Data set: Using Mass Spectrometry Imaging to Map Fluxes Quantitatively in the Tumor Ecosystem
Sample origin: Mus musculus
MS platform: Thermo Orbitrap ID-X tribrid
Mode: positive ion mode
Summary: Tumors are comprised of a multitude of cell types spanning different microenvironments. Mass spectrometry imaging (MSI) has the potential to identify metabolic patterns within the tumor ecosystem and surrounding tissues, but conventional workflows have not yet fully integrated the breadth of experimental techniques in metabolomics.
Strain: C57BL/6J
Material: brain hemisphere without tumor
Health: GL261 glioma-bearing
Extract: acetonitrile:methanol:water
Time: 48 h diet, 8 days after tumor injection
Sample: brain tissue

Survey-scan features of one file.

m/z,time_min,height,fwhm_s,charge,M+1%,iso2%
212.095,0.61,4.0e5,8,1,6,3
122.096,0.61,1.6e5,9,1,8,-
144.982,0.61,8.3e4,8,-,-,-
890.638,0.64,8.2e4,7,-,-,-
840.574,0.67,1.1e5,9,-,-,-
884.543,0.67,1.0e5,7,1,68,-
836.543,0.70,3.3e6,10,1,56,20
790.559,0.70,3.2e5,9,1,44,-
788.544,0.70,1.7e5,9,1,48,-
812.544,0.70,1.5e5,9,1,52,23
92.949,0.70,1.4e5,9,-,-,-
564.535,0.73,1.7e5,5,-,-,-
662.572,0.73,1.4e5,7,-,-,-
566.551,0.73,1.3e5,7,-,-,-
780.590,0.73,1.1e5,10,1,42,-
842.563,0.73,8.6e4,10,-,-,-
834.528,0.73,7.8e4,7,-,-,-
427.378,0.76,9.1e6,12,1,27,4
444.405,0.76,3.5e6,12,1,29,5
792.554,0.76,1.5e6,10,1,61,17
748.528,0.76,9.8e5,10,1,57,-
776.559,0.76,9.2e5,10,1,50,17
768.554,0.76,8.9e5,10,1,49,16
764.523,0.76,5.4e5,10,1,47,-
752.559,0.76,4.9e5,10,1,44,14
774.543,0.76,4.5e5,10,1,47,-
680.480,0.76,4.5e5,7,1,57,-
663.454,0.76,3.4e5,7,1,47,-
724.528,0.76,3.1e5,12,1,42,-
315.253,0.76,2.6e5,13,-,-,-
795.564,0.76,2.3e5,8,1,44,27
790.538,0.76,2.0e5,10,1,59,-
203.128,0.76,1.6e5,13,-,-,-
702.543,0.76,1.0e5,12,1,30,-
744.554,0.76,8.6e4,8,-,-,-
782.570,0.78,5.2e6,17,1,53,18
810.600,0.78,5.1e6,15,1,53,22
788.616,0.78,4.6e6,17,1,47,16
806.569,0.78,4.4e6,15,1,56,-
763.595,0.78,3.9e6,17,1,46,20
834.600,0.78,2.7e6,13,1,53,18
809.582,0.78,1.6e6,15,1,25,-
832.585,0.78,1.1e6,15,1,58,-
84.509,0.78,9.8e5,17,-,-,-
813.611,0.78,9.5e5,15,1,42,30
772.625,0.78,8.8e5,15,-,-,-
771.622,0.78,8.1e5,15,-,-,-
774.632,0.78,7.9e5,15,-,-,-
769.615,0.78,6.2e5,17,-,-,-
776.639,0.78,6.1e5,13,-,-,-
768.612,0.78,5.5e5,15,-,-,-
837.611,0.78,5.4e5,15,1,39,25
760.555,0.78,5.3e5,15,1,53,-
818.609,0.78,3.6e5,15,-,-,-
819.613,0.78,3.0e5,15,1,80,75
795.613,0.78,3.0e5,15,-,-,-
706.538,0.78,2.8e5,15,1,61,24
792.603,0.78,2.8e5,13,-,-,-
796.616,0.78,2.8e5,15,1,80,72
838.631,0.78,2.7e5,10,-,-,-
728.559,0.78,2.6e5,10,1,40,27
816.603,0.78,2.5e5,15,-,-,-
173.477,0.78,2.5e5,17,-,-,-
817.606,0.78,2.5e5,17,-,-,-
791.600,0.78,2.2e5,17,-,-,-
761.558,0.78,2.2e5,13,-,-,-
745.606,0.78,2.1e5,15,-,-,-
427.365,0.78,2.1e5,12,-,-,-
749.619,0.78,2.0e5,18,1,69,62
86.952,0.78,1.8e5,15,-,-,-
90.066,0.78,1.7e5,12,-,-,-
854.569,0.78,1.6e5,12,1,56,-
87.624,0.78,1.6e5,13,-,-,-
767.534,0.78,1.6e5,13,1,45,-
796.584,0.78,1.6e5,12,1,49,-
740.523,0.78,1.4e5,10,1,47,-
89.618,0.78,1.4e5,10,-,-,-
84.844,0.78,1.3e5,15,-,-,-
464.358,0.78,1.3e5,12,-,-,-
743.600,0.78,1.2e5,13,-,-,-
830.569,0.78,1.2e5,12,1,56,-
878.569,0.78,1.2e5,12,1,74,43
718.575,0.78,1.0e5,17,1,62,-
824.648,0.78,9.8e4,12,-,-,-
814.631,0.78,9.5e4,10,-,-,-
740.588,0.78,9.5e4,10,-,-,-
780.554,0.78,9.4e4,12,1,61,-
825.651,0.78,9.2e4,10,-,-,-
822.640,0.78,8.3e4,10,-,-,-
760.585,0.81,2.2e7,17,1,48,15
734.570,0.81,6.9e6,15,1,43,11
786.601,0.81,2.1e6,15,1,51,8
732.554,0.81,1.6e6,15,1,44,12
785.580,0.81,1.4e6,17,1,35,12
758.570,0.81,1.2e6,15,1,49,76
773.629,0.81,8.0e5,17,-,-,-
770.619,0.81,7.0e5,17,-,-,-
775.635,0.81,7.0e5,13,-,-,-
737.580,0.81,6.4e5,17,1,41,19
777.642,0.81,5.1e5,15,1,46,36
767.609,0.81,4.8e5,17,-,-,-
84.621,0.81,4.4e5,15,-,-,-
746.607,0.81,4.0e5,18,1,71,-
794.609,0.81,3.6e5,17,-,-,-
793.606,0.81,2.9e5,15,-,-,-
81.618,0.81,2.7e5,13,-,-,-
748.616,0.81,2.2e5,13,-,-,-
746.570,0.81,1.9e5,13,1,39,-
790.596,0.81,1.8e5,15,-,-,-
774.601,0.81,1.7e5,12,1,48,-
814.595,0.81,1.6e5,13,-,-,-
782.536,0.81,1.1e5,15,-,-,-
741.592,0.81,1.1e5,15,-,-,-
84.732,0.81,1.0e5,13,-,-,-
81.730,0.81,9.9e4,13,-,-,-
744.594,0.81,9.1e4,10,-,-,-
720.590,0.81,8.4e4,12,-,-,-
119.085,0.81,8.0e4,7,-,-,-
190.145,0.81,7.9e4,12,-,-,-
731.607,0.84,7.8e5,22,1,43,-
730.594,0.84,2.7e5,17,-,-,-
113.059,0.84,2.3e5,8,-,-,-
760.544,0.84,2.1e5,15,1,46,-
570.283,0.84,1.3e5,13,1,48,-
742.597,0.84,1.2e5,13,-,-,-
744.603,0.84,1.1e5,12,-,-,-
816.647,0.84,9.2e4,13,1,35,-
826.654,0.84,8.5e4,13,1,73,44
415.202,0.87,2.2e5,8,-,-,-
318.191,0.87,1.3e5,10,-,-,-
281.138,0.87,9.0e4,12,-,-,-
415.212,0.90,2.7e6,15,1,25,4
113.060,0.90,3.8e5,8,1,10,-
247.154,0.90,3.2e5,8,-,-,-
173.478,0.90,2.5e5,15,-,-,-
432.238,0.92,1.3e6,15,1,26,-
729.591,0.92,5.3e5,19,-,-,-
251.185,0.92,3.0e5,8,-,-,-
520.333,0.92,2.6e5,10,1,23,-
608.385,0.92,1.9e5,10,1,29,-
217.107,0.92,1.5e5,7,-,-,-
652.412,0.92,1.4e5,13,-,-,-
119.086,0.92,1.3e5,10,-,-,-
696.438,0.92,8.9e4,12,-,-,-
793.632,0.92,8.5e4,13,-,-,-
526.293,0.95,3.7e5,12,1,30,-
194.146,0.95,2.7e5,5,-,-,-
176.074,0.95,2.2e5,7,-,-,-
564.359,0.95,2.2e5,10,-,-,-
476.307,0.95,2.1e5,12,1,31,-
571.350,0.95,8.0e4,12,-,-,-
117.091,0.98,1.6e6,7,-,-,-
522.356,0.98,1.0e6,12,1,30,7
426.358,0.98,8.8e5,12,1,34,17
524.371,0.98,8.1e5,12,1,28,11
428.373,0.98,4.1e5,12,1,27,15
424.342,0.98,3.6e5,10,1,25,18
544.340,0.98,3.0e5,12,1,31,11
175.133,0.98,3.0e5,5,-,-,-
117.090,0.98,2.7e5,7,-,-,-
473.265,0.98,2.5e5,14,1,32,-
448.342,0.98,2.4e5,12,1,34,-
568.340,0.98,2.4e5,12,1,33,-
209.138,0.98,2.2e5,7,-,-,-
502.293,0.98,1.9e5,12,1,35,-
432.280,0.98,1.9e5,10,-,-,-
527.381,0.98,1.3e5,14,1,29,-
81.045,0.98,1.2e5,23,-,-,-
115.075,0.98,1.2e5,8,-,-,-
480.309,0.98,1.1e5,12,-,-,-
529.303,0.98,9.1e4,10,-,-,-
504.367,0.98,8.8e4,10,-,-,-
408.369,0.98,8.6e4,9,-,-,-
406.362,0.98,8.4e4,10,-,-,-
496.340,1.01,2.4e6,10,1,30,11
400.342,1.01,1.1e6,10,1,27,8
193.141,1.01,7.2e5,9,-,-,-
499.350,1.01,6.0e5,10,1,34,15
372.311,1.01,5.3e5,9,1,27,10
398.327,1.01,3.7e5,9,1,27,22
122.096,1.01,3.0e5,9,-,-,-
525.365,1.01,2.9e5,12,1,25,10
485.432,1.01,2.4e5,10,1,28,-
370.295,1.01,2.3e5,9,-,-,-
482.324,1.01,2.1e5,12,1,25,-
215.125,1.01,1.9e5,9,-,-,-
388.254,1.01,1.3e5,9,-,-,-
410.376,1.01,1.3e5,9,-,-,-
91.029,1.01,1.2e5,12,-,-,-
508.380,1.01,1.2e5,10,-,-,-
507.377,1.01,1.1e5,10,-,-,-
510.387,1.01,1.0e5,10,-,-,-
505.370,1.01,9.7e4,10,-,-,-
412.383,1.01,9.1e4,10,-,-,-
396.311,1.01,9.1e4,7,-,-,-
547.350,1.01,9.0e4,12,-,-,-
378.331,1.01,8.8e4,7,-,-,-
411.379,1.01,8.8e4,9,-,-,-
394.295,1.01,8.7e4,7,-,-,-
464.313,1.01,8.4e4,12,-,-,-
454.293,1.01,8.1e4,12,-,-,-
404.356,1.01,8.0e4,9,-,-,-
239.149,1.04,9.1e5,5,1,7,-
344.280,1.04,2.0e5,7,-,-,-
506.373,1.04,1.4e5,10,-,-,-
509.383,1.04,1.3e5,10,-,-,-
511.390,1.04,1.0e5,9,1,47,-
89.060,1.07,7.5e5,5,-,-,-
151.095,1.07,1.7e5,5,-,-,-
89.059,1.07,1.4e5,7,-,-,-
171.112,1.07,9.5e4,7,-,-,-
232.154,1.09,1.8e5,5,-,-,-
195.119,1.09,1.5e5,7,-,-,-
212.091,1.09,1.1e5,5,1,12,32
212.095,1.12,1.3e6,11,1,6,3
144.982,1.12,2.0e5,9,-,-,-
194.085,1.12,1.3e5,7,-,-,-
80.049,1.19,1.2e5,9,-,-,-
123.055,1.28,5.5e6,11,1,6,-
92.036,1.31,1.5e5,11,-,-,-
81.045,1.31,1.2e5,8,-,-,-
92.037,1.34,6.6e5,11,1,4,-
80.049,1.34,2.9e5,11,-,-,-
79.042,1.40,1.5e5,13,-,-,-
92.037,1.53,7.4e5,8,1,4,-
81.045,1.53,1.5e5,13,-,-,-
122.096,1.56,7.2e5,8,1,3,-
79.042,1.56,1.8e5,9,1,5,-
91.029,1.56,1.4e5,35,-,-,-
122.095,1.56,1.3e5,8,-,-,-
122.096,1.66,1.1e6,8,-,-,-
79.042,1.72,1.6e5,15,-,-,-
91.029,1.72,1.5e5,22,-,-,-
524.371,1.75,2.2e5,15,1,29,11
522.356,1.75,1.8e5,15,1,36,8
122.096,1.78,1.2e6,7,1,8,-
482.324,1.78,1.5e5,13,1,22,-
300.290,1.78,1.4e5,11,1,21,-
400.342,1.78,1.2e5,17,1,30,9
282.279,1.78,1.0e5,11,1,21,-
496.340,1.81,1.1e6,11,1,28,9
499.350,1.81,2.3e5,11,1,33,13
372.311,1.81,1.2e5,9,1,23,11
136.112,1.81,9.5e4,9,-,-,-
114.066,1.81,9.4e4,41,-,-,-
344.280,1.81,9.0e4,9,-,-,-
123.055,1.84,1.9e7,5,1,1,-
123.054,1.84,3.3e6,5,1,7,-
92.037,1.84,8.0e5,18,-,-,-
80.049,1.84,7.1e5,7,1,3,-
271.075,1.84,6.2e5,5,-,-,-
80.049,1.84,1.6e5,7,-,-,-
310.201,1.84,1.3e5,5,-,-,-
96.044,1.84,1.0e5,7,-,-,-
250.093,1.93,1.2e5,7,1,16,17
220.118,1.96,1.7e6,11,1,10,1
92.037,2.08,7.7e5,22,1,5,-
81.045,2.08,1.8e5,50,1,4,-
79.042,2.08,1.8e5,18,-,-,-
91.029,2.08,1.6e5,59,-,-,-
171.076,2.08,1.1e5,14,1,9,2
246.170,2.17,3.8e5,16,1,15,3
122.096,2.17,1.4e5,15,-,-,-
79.042,2.26,1.7e5,8,-,-,-
141.065,2.26,1.3e5,21,1,7,-
141.066,2.39,4.3e5,15,1,11,-
79.042,2.42,1.7e5,27,-,-,-
95.060,2.42,1.1e5,15,1,9,-
136.061,2.49,1.3e6,14,-,-,-
272.112,2.49,1.3e5,6,-,-,-
92.037,2.52,8.2e5,13,-,-,-
273.116,2.52,4.9e5,9,-,-,-
92.036,2.52,2.5e5,9,-,-,-
269.100,2.52,2.1e5,7,-,-,-
273.112,2.52,1.0e5,20,-,-,-
274.116,2.52,9.0e4,14,-,-,-
232.154,2.55,8.3e5,14,1,14,14
232.151,2.58,8.3e4,14,-,-,-
479.192,2.61,1.4e5,16,1,21,24
173.478,2.61,1.2e5,12,-,-,-
119.035,2.61,9.6e4,12,-,-,-
268.104,2.63,2.4e7,18,1,18,13
273.121,2.63,1.0e7,18,1,28,19
136.062,2.63,7.1e6,11,1,11,6
271.114,2.63,3.3e6,18,-,-,-
272.117,2.63,3.3e6,18,-,-,-
136.060,2.63,1.2e6,9,1,11,6
276.131,2.63,9.0e5,18,-,-,-
92.037,2.63,7.8e5,18,-,-,-
269.101,2.63,4.7e5,18,1,29,24
277.134,2.63,3.4e5,18,1,22,-
139.072,2.63,2.2e5,16,-,-,-
201.039,2.63,1.3e5,14,-,-,-
67.026,2.63,9.3e4,16,-,-,-
137.059,2.63,9.0e4,16,-,-,-
268.098,2.66,5.8e5,20,-,-,-
173.477,2.66,2.0e5,7,-,-,-
274.117,2.66,2.0e5,18,-,-,-
140.075,2.66,1.2e5,14,1,17,-
136.062,2.72,6.2e6,7,-,-,-
114.066,2.72,5.3e5,11,-,-,-
138.068,2.72,4.7e5,7,-,-,-
114.065,2.72,9.6e4,13,-,-,-
119.035,2.72,8.2e4,11,-,-,-
114.066,2.78,1.5e6,5,1,1,1
114.066,2.87,1.6e6,6,1,4,1
114.066,2.91,1.6e6,11,1,5,-
81.045,2.97,1.6e5,22,1,4,-
92.037,3.00,7.4e5,19,1,4,-
114.065,3.00,1.2e5,8,-,-,-
79.042,3.03,1.8e5,47,-,-,-
122.096,3.03,1.7e5,44,1,7,-
92.037,3.06,6.5e5,11,-,-,-
137.044,3.19,1.2e6,7,-,-,-
92.036,3.19,1.9e5,6,-,-,-
218.135,3.19,9.2e4,9,-,-,-
137.046,3.22,7.0e6,9,1,3,14
141.059,3.22,1.6e5,9,1,9,-
138.043,3.22,9.7e4,7,-,-,-
218.139,3.25,8.6e5,22,1,26,7
81.045,3.25,1.6e5,13,-,-,-
138.049,3.28,1.6e6,13,-,-,-
140.056,3.28,5.5e5,13,-,-,-
141.059,3.28,2.3e5,11,-,-,-
273.084,3.28,9.4e4,15,-,-,-
138.049,3.31,1.5e6,17,-,-,-
218.135,3.31,1.2e5,11,1,19,7
159.028,3.34,1.1e5,18,1,15,10
81.045,3.44,1.6e5,8,1,4,-
166.086,3.44,1.1e5,6,-,-,-
92.037,3.47,6.8e5,30,-,-,-
166.086,3.53,1.3e6,6,1,13,1
120.080,3.53,2.4e5,11,1,9,-
103.054,3.53,2.1e5,13,1,5,-
192.097,3.53,8.0e4,15,-,-,-
118.065,3.56,2.3e5,8,1,11,1
120.081,3.59,3.1e6,13,1,9,-
103.054,3.63,5.2e5,10,1,7,-
91.054,3.63,7.8e4,13,1,4,-
157.061,3.72,1.1e5,11,1,5,-
118.086,3.78,2.0e5,8,-,-,-
91.029,3.78,1.4e5,23,-,-,-
112.051,3.78,1.3e5,8,1,10,9
144.982,3.78,1.1e5,34,-,-,-
171.113,3.78,9.0e4,32,-,-,-
157.061,3.85,1.4e5,10,1,6,-
204.123,3.88,2.1e6,8,-,-,-
118.086,4.01,2.1e7,11,1,5,-
204.123,4.01,2.0e7,6,1,22,21
137.045,4.01,5.4e6,6,1,14,-
118.085,4.01,3.5e6,11,1,5,2
137.045,4.01,8.1e5,11,-,-,-
92.037,4.01,7.8e5,46,-,-,-
262.165,4.01,4.9e5,17,-,-,-
85.028,4.01,2.4e5,13,-,-,-
241.155,4.01,2.1e5,58,1,12,-
239.139,4.01,7.8e4,7,-,-,-
132.102,4.04,2.9e6,13,1,5,-
86.096,4.04,1.2e6,13,1,4,-
132.101,4.04,4.4e5,20,-,-,-
86.096,4.04,2.2e5,13,1,14,-
204.123,4.07,1.2e7,9,-,-,-
132.100,4.07,4.5e5,9,-,-,-
137.045,4.10,1.4e7,7,1,19,11
138.047,4.10,3.1e5,7,1,16,5
138.043,4.10,1.5e5,11,-,-,-
269.088,4.13,8.2e5,16,1,18,17
274.105,4.13,3.7e5,14,1,25,15
543.189,4.13,2.1e5,11,-,-,-
140.054,4.13,2.0e5,7,-,-,-
92.036,4.13,1.7e5,21,-,-,-
539.176,4.13,1.5e5,11,-,-,-
544.192,4.13,1.5e5,11,-,-,-
540.179,4.13,1.4e5,11,-,-,-
541.182,4.13,1.4e5,12,-,-,-
545.196,4.13,1.2e5,12,-,-,-
273.101,4.13,1.1e5,14,-,-,-
173.477,4.13,1.0e5,11,-,-,-
547.202,4.13,9.8e4,12,1,47,-
137.046,4.16,1.7e7,9,1,16,9
118.086,4.16,4.7e6,5,-,-,-
140.056,4.16,9.9e5,14,1,7,6
141.059,4.16,3.5e5,12,1,17,-
542.186,4.16,3.5e5,12,-,-,-
537.169,4.16,3.3e5,12,1,48,-
138.043,4.16,1.9e5,9,1,15,9
272.098,4.16,1.2e5,14,-,-,-
119.035,4.16,9.7e4,7,1,16,-
546.199,4.16,8.0e4,14,-,-,-
110.035,4.19,1.1e5,11,-,-,-
291.070,4.19,1.0e5,21,1,22,-
86.096,4.24,6.1e5,9,-,-,-
86.096,4.30,8.8e5,7,-,-,-
133.105,4.30,9.2e4,9,-,-,-
138.054,4.30,8.6e4,7,-,-,-
81.045,4.34,1.4e5,37,-,-,-
171.113,4.34,1.1e5,13,-,-,-
212.092,4.34,8.4e4,41,-,-,-
248.149,4.40,9.9e5,15,1,19,17
150.058,4.40,4.7e5,6,-,-,-
